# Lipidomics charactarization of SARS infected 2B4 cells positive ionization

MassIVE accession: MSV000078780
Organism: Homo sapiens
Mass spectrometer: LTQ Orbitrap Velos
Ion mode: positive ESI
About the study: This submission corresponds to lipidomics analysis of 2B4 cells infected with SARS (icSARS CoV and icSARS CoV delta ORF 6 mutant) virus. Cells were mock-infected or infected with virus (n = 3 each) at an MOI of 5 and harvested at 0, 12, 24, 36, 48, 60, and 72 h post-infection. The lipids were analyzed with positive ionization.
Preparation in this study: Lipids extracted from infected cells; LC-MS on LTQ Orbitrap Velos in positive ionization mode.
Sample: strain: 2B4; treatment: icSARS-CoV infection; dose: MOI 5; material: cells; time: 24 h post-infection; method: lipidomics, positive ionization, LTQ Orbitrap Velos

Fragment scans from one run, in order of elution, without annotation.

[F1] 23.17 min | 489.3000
- +++ (>30%): 471.3713	453.2609	451.2893	433.2602	400.9869
- ++ (10-30%): 415.2785
- + (<10%): 472.4541	443.3389	419.1254	402.0063

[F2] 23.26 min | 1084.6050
- +++ (>30%): 857.4874	819.4583	535.2648
- ++ (10-30%): 1067.6409	1066.8177	969.4894	779.5316	777.4375	573.3751	289.1823

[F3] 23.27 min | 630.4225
- +++ (>30%): 613.4158	459.2735	403.2374	172.0898
- + (<10%): 612.6249	574.3675	557.3398	459.9033	347.1741	155.0204

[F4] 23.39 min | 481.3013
- +++ (>30%): 425.2546	381.1921
- ++ (10-30%): 463.3173	451.3634	445.2820
- + (<10%): 464.3788	462.5082	435.2881	382.0682	369.1636

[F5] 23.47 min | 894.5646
- +++ (>30%): 765.3649	709.3038	653.2665
- ++ (10-30%): 747.4288	691.3893
- + (<10%): 859.6388	821.3240	803.4993	597.1824	543.3029

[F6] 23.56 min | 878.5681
- +++ (>30%): 749.3798	731.4246	693.3430
- ++ (10-30%): 805.4408	787.5743	527.2964
- + (<10%): 860.6089	843.6094	675.3654	637.2713

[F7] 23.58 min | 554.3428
- +++ (>30%): 537.3308	295.1596
- ++ (10-30%): 536.3273	344.2026
- + (<10%): 537.9323	498.2927	413.2774	372.2321	304.2763	270.2378

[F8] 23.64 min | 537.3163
- +++ (>30%): 520.2007	519.3334	269.0345
- ++ (10-30%): 518.5357	439.1671	289.1246	270.0849	191.0233
- + (<10%): 504.0021	209.0225

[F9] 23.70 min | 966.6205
- +++ (>30%): 893.5187	875.5364	837.4705
- ++ (10-30%): 949.5580	931.5971	819.4961
- + (<10%): 948.5150	838.4858	671.3860	599.4353

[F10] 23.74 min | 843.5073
- +++ (>30%): 505.2284	459.2440	407.2519	385.2702	339.2866	184.0718	120.9651
- ++ (10-30%): 487.2170	361.2680	195.0012

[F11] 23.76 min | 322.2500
- +++ (>30%): 242.2458	212.2355
- + (<10%): 304.0215	102.0905

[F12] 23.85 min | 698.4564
- +++ (>30%): 681.4523	625.3838
- ++ (10-30%): 698.4547	680.6127	663.5110	607.3707	536.5005	518.5281
- + (<10%): 569.3860	284.2534

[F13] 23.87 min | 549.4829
- +++ (>30%): 549.4879	540.9265
- ++ (10-30%): 265.2210	239.1676	237.1830
- + (<10%): 475.4301	293.2085	219.1576	211.1464	135.0688

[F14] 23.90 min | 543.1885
- +++ (>30%): 526.2965	525.5033
- ++ (10-30%): 524.5037	487.2962	486.3146
- + (<10%): 508.3951	507.4924	482.3924	340.0236	169.1454

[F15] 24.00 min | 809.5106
- +++ (>30%): 184.0718
- ++ (10-30%): 185.0760	173.1522
- + (<10%): 719.2643	624.4952	364.8680	340.2818	227.2029	155.9561	133.0845

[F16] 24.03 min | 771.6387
- +++ (>30%): 184.0719
- ++ (10-30%): 195.0012	185.0762
- + (<10%): 451.4605	426.1249	396.0082	345.1345	269.7487	138.1694

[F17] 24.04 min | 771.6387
- +++ (>30%): 754.5746	753.5278
- ++ (10-30%): 735.5081	673.5647	630.5975	599.5718	459.2679	433.3651	432.2684	183.9712

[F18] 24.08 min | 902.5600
- +++ (>30%): 885.5035	884.6541	642.6820
- ++ (10-30%): 866.5725	846.6344	761.6931	717.6339	685.5714	646.8643	603.4858

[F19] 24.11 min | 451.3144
- +++ (>30%): 433.3095	415.3059	395.2367	381.1813	351.1792
- ++ (10-30%): 434.3612	423.3376	421.2503	413.3161	369.1807

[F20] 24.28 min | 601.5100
- +++ (>30%): 315.2651	314.2480	313.2549
- + (<10%): 583.4568	344.2259	271.1964	270.1943	269.1949	204.1188	203.1321

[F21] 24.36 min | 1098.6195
- +++ (>30%): 857.4691	833.4755	549.3314
- ++ (10-30%): 1081.5520	289.1305
- + (<10%): 983.6429	965.5341	909.4931	793.3865	573.3152

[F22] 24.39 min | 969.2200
- +++ (>30%): 595.2160	594.2052
- ++ (10-30%): 952.1533	613.2167
- + (<10%): 950.9137	612.2191	567.2099	341.0089	339.9629

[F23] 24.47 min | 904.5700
- +++ (>30%): 886.6166	286.9022
- ++ (10-30%): 887.6167	875.5859	854.5988	848.4971	763.6310	644.6266	640.4792	599.5005

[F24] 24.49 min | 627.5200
- +++ (>30%): 341.2968	340.2870	339.2941
- + (<10%): 370.2796	369.2835	314.2476	313.2582	270.1960	269.2017	203.1549

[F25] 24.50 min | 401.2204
- +++ (>30%): 345.1713
- + (<10%): 383.3268	382.3404	365.2884	289.1313	270.2816	219.0927

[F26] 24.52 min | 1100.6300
- +++ (>30%): 859.4957	835.4882	834.5228
- ++ (10-30%): 1083.6381	985.6690	911.6085	858.5574	551.4448	550.3855	549.4053

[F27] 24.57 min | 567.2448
- +++ (>30%): 550.2277
- ++ (10-30%): 549.5889	321.9904	211.1492
- + (<10%): 548.3101	511.3512	497.4303	298.3190	280.1503	279.1281

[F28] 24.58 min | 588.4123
- +++ (>30%): 571.3644	132.0808
- ++ (10-30%): 570.4860	532.2237
- + (<10%): 553.4501	552.5223	514.4219	392.2619	341.2668	313.2409

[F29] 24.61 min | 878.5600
- +++ (>30%): 860.5573	712.4345	640.4128	594.4635
- ++ (10-30%): 861.5829	842.7024	693.4653	510.4281	286.9251	184.0318

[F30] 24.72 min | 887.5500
- +++ (>30%): 184.0717
- ++ (10-30%): 283.0164
- + (<10%): 627.5189	626.5142	370.2771	369.2767	341.3023	259.1659	233.1508	185.0759

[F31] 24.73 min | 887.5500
- +++ (>30%): 627.5546
- ++ (10-30%): 869.5804	626.5657	625.5602
- + (<10%): 870.7150	851.7481	831.4943	370.2334	369.2919	283.0352

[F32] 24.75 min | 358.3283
- +++ (>30%): 358.3257	298.3114
- ++ (10-30%): 272.2841
- + (<10%): 341.2369	340.2419	302.1808	301.1888	296.2860	270.2426	87.0526

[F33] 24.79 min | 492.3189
- +++ (>30%): 475.2993	474.3628	436.2244
- ++ (10-30%): 338.3251	270.2453
- + (<10%): 456.4703	435.2296	419.2731	249.1744	210.1287

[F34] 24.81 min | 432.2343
- +++ (>30%): 415.2380	414.2729	311.3056
- ++ (10-30%): 413.3945	376.2296	375.3271	322.9216	320.9272	299.3277
- + (<10%): 396.4023

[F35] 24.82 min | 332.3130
- +++ (>30%): 314.2597	284.2727	122.0305
- ++ (10-30%): 315.1762	276.0931	196.0806
- + (<10%): 297.2166	288.2817	285.2679	195.1394

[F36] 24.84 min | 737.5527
- +++ (>30%): 728.7991	720.5369	719.6467	601.6247	552.5472	475.2959	263.2175
- ++ (10-30%): 681.5529	301.2029	184.0447

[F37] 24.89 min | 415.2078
- +++ (>30%): 119.0563
- ++ (10-30%): 397.3024	295.0937
- + (<10%): 359.2191	279.0900	277.0648	247.0704	132.9836	126.9849	91.0542

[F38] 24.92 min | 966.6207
- +++ (>30%): 931.6102	897.6009	875.6000	859.5604	841.5417	837.5020	819.4658	803.4377	781.4127	545.2703

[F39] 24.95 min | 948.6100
- +++ (>30%): 931.7003
- ++ (10-30%): 930.5961	819.5563	763.3845
- + (<10%): 913.6439	801.5673	745.4482	707.3820	688.5342	341.3817

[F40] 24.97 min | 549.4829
- +++ (>30%): 540.9982	531.3965	513.3850	460.9469	341.2694	313.2364	265.2053	239.1458	237.1701	219.1391

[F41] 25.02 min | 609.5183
- +++ (>30%): 591.4348	553.3117	355.0246	321.1418	281.1906	225.1460
- ++ (10-30%): 592.3244	573.4089	367.2035	263.2857

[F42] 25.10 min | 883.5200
- +++ (>30%): 623.5397	282.9719
- ++ (10-30%): 601.5553
- + (<10%): 865.4464	641.5666	627.3851	625.5150	624.3835	622.6314	264.9947

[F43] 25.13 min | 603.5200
- +++ (>30%): 347.2683	346.2723	345.2802	265.2148
- ++ (10-30%): 528.5215	290.2331	289.2170	240.1895	239.1867	163.1011

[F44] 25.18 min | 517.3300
- +++ (>30%): 461.2701	405.2065	404.2036
- ++ (10-30%): 460.2659	403.1997	349.1438	348.1412
- + (<10%): 517.3326	347.1382	292.0782

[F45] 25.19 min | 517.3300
- +++ (>30%): 461.2536	460.3213
- ++ (10-30%): 459.3649
- + (<10%): 461.9349	405.2335	404.2399	403.2462

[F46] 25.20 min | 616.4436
- +++ (>30%): 607.6425	599.3470	598.3427	581.4815	329.3335	328.2909
- ++ (10-30%): 580.4109	560.4050	515.2978	327.2301

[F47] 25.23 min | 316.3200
- +++ (>30%): 298.2509	297.2575
- + (<10%): 299.2708	296.2479	270.1991	260.1550	106.0388

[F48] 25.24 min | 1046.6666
- +++ (>30%): 1029.5820	1028.5483	1014.9327	1010.9651	1000.6305	983.6882	853.5190	805.2056	740.7281	302.3343

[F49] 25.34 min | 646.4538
- +++ (>30%): 629.4203	628.4882	590.3489	437.4505	132.0405
- ++ (10-30%): 637.4334	627.7719	611.5363	610.7052	505.4181

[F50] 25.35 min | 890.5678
- +++ (>30%): 872.6428
- ++ (10-30%): 873.6475	855.6876	834.6088	705.6237	631.6523	630.5789	609.5466	506.2548	505.2385

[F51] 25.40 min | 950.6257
- +++ (>30%): 821.4589	765.4073
- ++ (10-30%): 877.4709	859.6143	803.4888	747.4401	709.3253
- + (<10%): 915.6039	822.1367	599.3915

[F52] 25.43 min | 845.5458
- +++ (>30%): 269.2242	184.0718
- ++ (10-30%): 585.5158	339.2855	287.2352	283.0166	261.0341
- + (<10%): 507.2334	203.1786	185.0762

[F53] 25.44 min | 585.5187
- +++ (>30%): 269.1896
- ++ (10-30%): 567.4306	529.3141	353.2874	299.2749	298.1884	287.2118	281.1995	271.1924	203.1349

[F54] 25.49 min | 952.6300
- +++ (>30%): 823.5228	822.6115	767.4156	766.4516
- ++ (10-30%): 917.6664	879.5322	861.6248	805.5219	711.3840
- + (<10%): 749.5121

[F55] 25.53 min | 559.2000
- +++ (>30%): 541.9951	503.2794
- + (<10%): 523.4587	503.9953	447.3048	397.4045	342.0039	299.3709	261.0649	183.1050

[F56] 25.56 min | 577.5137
- +++ (>30%): 577.5196	265.2079
- ++ (10-30%): 321.2390	239.1642
- + (<10%): 503.4841	247.1958	165.0925	151.0787	149.0502	135.0428

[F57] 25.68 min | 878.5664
- +++ (>30%): 861.6412	860.6158	568.4055
- ++ (10-30%): 818.5222	712.5601	693.7028	679.6510	603.6397	594.4183	184.0759

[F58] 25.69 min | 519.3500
- +++ (>30%): 445.2738	444.2704	406.2185	389.2114	388.2082	387.2049
- ++ (10-30%): 463.2852	462.2805	407.2219	332.1464

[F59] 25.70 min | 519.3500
- +++ (>30%): 463.2322	462.3168
- ++ (10-30%): 461.3885	444.3142
- + (<10%): 501.3612	500.3418	463.8525	445.2971	406.2465	388.2362

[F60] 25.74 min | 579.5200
- +++ (>30%): 322.2762	267.2247	266.2373	265.2358	240.2019	239.2040
- ++ (10-30%): 505.5093	321.2618	248.2255	247.2079
